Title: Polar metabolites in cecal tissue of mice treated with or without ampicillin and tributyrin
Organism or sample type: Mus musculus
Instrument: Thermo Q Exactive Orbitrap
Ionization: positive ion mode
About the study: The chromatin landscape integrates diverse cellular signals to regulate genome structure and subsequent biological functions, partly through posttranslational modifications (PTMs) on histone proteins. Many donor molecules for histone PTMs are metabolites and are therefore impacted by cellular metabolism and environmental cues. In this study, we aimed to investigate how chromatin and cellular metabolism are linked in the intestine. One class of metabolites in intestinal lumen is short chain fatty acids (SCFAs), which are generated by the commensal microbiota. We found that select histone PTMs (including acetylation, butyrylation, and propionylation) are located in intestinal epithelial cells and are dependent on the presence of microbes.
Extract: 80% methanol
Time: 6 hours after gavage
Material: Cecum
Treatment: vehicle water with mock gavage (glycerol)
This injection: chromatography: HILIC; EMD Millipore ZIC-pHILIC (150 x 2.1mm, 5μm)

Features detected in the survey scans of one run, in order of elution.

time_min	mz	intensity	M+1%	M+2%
2.11	95.085	4.4e5	-	-
2.11	57.069	3.9e5	-	-
2.11	163.148	3.8e5	14	-
2.11	313.143	3.7e5	-	-
2.11	57.070	2.9e5	-	-
2.11	109.101	2.9e5	-	-
2.11	227.164	2.4e5	-	-
2.11	341.305	2.3e5	-	-
2.11	193.159	2.3e5	-	-
2.11	216.159	2.2e5	-	-
2.11	170.154	1.9e5	-	-
2.11	181.159	1.8e5	-	-
2.11	71.085	1.8e5	-	-
2.11	324.326	1.7e5	-	-
2.11	123.117	1.7e5	-	-
2.11	380.352	1.7e5	-	-
2.11	69.070	1.7e5	-	-
2.11	272.222	1.7e5	-	-
2.11	364.357	1.6e5	-	-
2.11	416.373	1.6e5	-	-
2.11	83.085	1.5e5	-	-
2.11	199.193	1.4e5	-	-
2.11	401.340	1.3e5	-	-
2.11	386.208	1.2e5	-	-
2.11	111.080	1.2e5	-	-
2.11	71.084	1.2e5	-	-
2.11	131.085	1.2e5	-	-
2.11	149.132	1.1e5	-	-
2.11	175.148	1.1e5	-	-
2.11	69.069	1.0e5	-	-
2.11	147.117	1.0e5	-	-
2.11	356.262	1.0e5	-	-
2.11	227.212	1.0e5	-	-
2.11	400.305	9.9e4	-	-
2.11	205.086	9.6e4	-	-
2.11	358.277	9.3e4	-	-
2.11	118.065	8.2e4	-	-
2.11	428.337	8.0e4	-	-
2.11	79.054	7.5e4	-	-
2.11	98.060	7.3e4	-	-
2.11	85.065	6.7e4	-	-
2.11	72.043	6.6e4	-	-
2.11	383.330	6.4e4	-	-
2.11	105.070	6.2e4	-	-
2.11	83.084	6.2e4	-	-
2.11	59.036	5.5e4	-	-
2.11	163.112	5.5e4	-	-
2.11	210.185	5.4e4	-	-
2.11	165.127	4.2e4	-	-
2.11	480.335	4.8e5	-	-
2.11	671.644	4.6e5	-	-
2.11	796.541	3.8e5	-	-
2.11	587.548	3.6e5	-	-
2.11	542.206	3.5e5	-	-
2.11	604.442	3.5e5	-	-
2.11	468.390	3.5e5	-	-
2.11	540.446	3.3e5	-	-
2.11	537.378	3.2e5	-	-
2.11	516.389	3.1e5	-	-
2.11	554.461	3.1e5	-	-
2.11	526.430	3.1e5	-	-
2.11	485.289	3.0e5	-	-
2.11	692.493	2.6e5	-	-
2.11	445.367	2.6e5	-	-
2.14	350.305	4.9e5	-	-
2.14	415.341	4.0e5	-	-
2.14	397.201	3.6e5	-	-
2.14	212.201	3.4e5	-	-
2.14	282.141	3.3e5	-	-
2.14	120.088	3.1e5	-	-
2.14	107.085	3.1e5	-	-
2.14	321.315	2.8e5	-	-
2.14	198.149	2.5e5	-	-
2.14	330.246	2.2e5	-	-
2.14	312.326	2.0e5	-	-
2.14	284.295	2.0e5	-	-
2.14	430.389	1.9e5	-	-
2.14	433.352	1.9e5	-	-
2.14	128.107	1.7e5	-	-
2.14	55.054	1.6e5	-	-
2.14	340.321	1.6e5	-	-
2.14	366.300	1.4e5	-	-
2.14	55.054	1.4e5	-	-
2.14	67.054	1.2e5	-	-
2.14	263.128	1.2e5	-	-
2.14	395.363	1.2e5	-	-
2.14	127.112	8.5e4	-	-
2.14	97.101	8.3e4	-	-
2.14	201.168	8.0e4	-	-
2.14	418.352	7.9e4	-	-
2.14	342.337	7.8e4	-	-
2.14	413.196	6.7e4	-	-
2.14	67.053	5.5e4	-	-
2.14	291.193	5.2e4	-	-
2.14	139.098	5.2e4	-	-
2.14	307.283	5.0e4	-	-
2.14	91.065	4.8e4	-	-
2.14	115.099	4.6e4	-	-
2.14	55.017	3.5e4	-	-
2.14	662.446	4.8e5	-	-
2.14	645.628	4.2e5	-	-
2.14	532.457	3.8e5	-	-
2.14	560.416	3.7e5	-	-
2.14	696.648	3.6e5	-	-
2.17	375.311	4.8e5	-	-
2.17	414.215	4.7e5	-	-
2.17	90.055	4.3e5	-	-
2.17	295.118	3.0e5	-	-
2.17	370.295	2.8e5	26	-
2.17	388.341	2.5e5	-	-
2.17	345.264	2.1e5	-	-
2.17	356.352	1.7e5	-	-
2.17	328.321	1.4e5	-	-
2.17	334.253	1.4e5	-	-
2.17	322.274	1.2e5	-	-
2.17	332.296	1.1e5	-	-
2.17	64.016	9.9e4	-	-
2.17	93.070	9.2e4	-	-
2.17	133.101	7.7e4	-	-
2.17	57.033	5.1e4	-	-
2.17	358.331	4.9e4	-	-
2.17	820.583	4.9e5	-	-
2.17	772.528	4.9e5	-	-
2.17	799.602	4.9e5	-	-
2.17	556.441	3.5e5	-	-
2.20	136.062	4.5e5	-	-
2.20	351.253	2.9e5	25	-
2.20	184.073	2.4e5	-	-
2.20	299.149	1.9e5	-	-
2.20	319.300	1.8e5	-	-
2.20	133.065	1.4e5	-	-
2.20	392.338	1.3e5	-	-
2.20	351.308	1.1e5	-	-
2.20	437.194	9.9e4	-	-
2.20	398.205	9.6e4	-	-
2.20	156.138	8.4e4	-	-
2.20	129.054	8.4e4	-	-
2.20	141.127	3.9e4	-	-
2.20	866.661	4.2e5	-	-
2.20	611.355	4.1e5	-	-
2.20	756.586	4.0e5	-	-
2.20	736.526	3.9e5	-	-
2.20	848.651	3.2e5	-	-
2.23	404.300	3.3e5	29	-
2.23	309.298	3.2e5	-	-
2.23	362.290	3.0e5	-	-
2.23	406.325	1.0e5	-	-
2.23	165.076	9.9e4	-	-
2.23	297.133	8.9e4	-	-
2.23	395.277	6.9e4	-	-
2.23	405.223	6.4e4	-	-
2.23	281.248	6.3e4	-	-
2.23	291.268	4.4e4	-	-
2.23	397.295	3.3e4	-	-
2.23	779.541	4.0e5	-	-
2.23	746.513	2.6e5	-	-
2.25	369.263	3.7e5	21	-
2.25	327.253	3.4e5	28	-
2.25	372.347	2.9e5	25	-
2.25	306.279	2.3e5	-	-
2.25	256.263	2.0e5	-	-
2.25	371.279	1.3e5	-	-
2.25	300.289	1.3e5	-	-
2.25	263.237	1.3e5	-	-
2.25	269.174	1.1e5	-	-
2.25	359.279	8.0e4	-	-
2.25	323.258	7.7e4	-	-
2.25	348.290	7.0e4	-	-
2.25	340.284	6.9e4	-	-
2.25	268.227	6.5e4	-	-
2.25	242.186	5.7e4	-	-
2.25	431.206	5.5e4	-	-
2.25	344.280	5.2e4	-	-
2.25	112.087	3.8e4	-	-
2.26	816.641	4.5e5	-	-
2.26	850.666	3.8e5	-	-
2.28	404.219	3.0e5	-	-
2.28	316.212	2.5e5	18	-
2.28	329.269	2.0e5	-	-
2.28	299.258	1.7e5	-	-
2.28	316.285	1.6e5	-	-
2.28	386.326	1.1e5	-	-
2.28	347.279	1.0e5	-	-
2.28	342.300	9.2e4	-	-
2.28	228.150	8.5e4	-	-
2.28	261.221	8.0e4	-	-
2.28	344.316	7.9e4	-	-
2.28	249.206	7.0e4	-	-
2.28	325.237	5.5e4	-	-
2.28	343.248	4.6e4	-	-
2.28	427.303	4.5e4	-	-
2.28	346.267	4.0e4	-	-
2.28	105.074	4.0e4	-	-
2.29	800.578	4.8e5	-	-
2.29	825.655	4.1e5	-	-
2.29	769.503	2.2e5	-	-
2.31	276.232	3.8e5	20	-
2.31	256.227	2.5e5	16	-
2.31	191.164	1.8e5	-	-
2.31	358.368	1.6e5	24	-
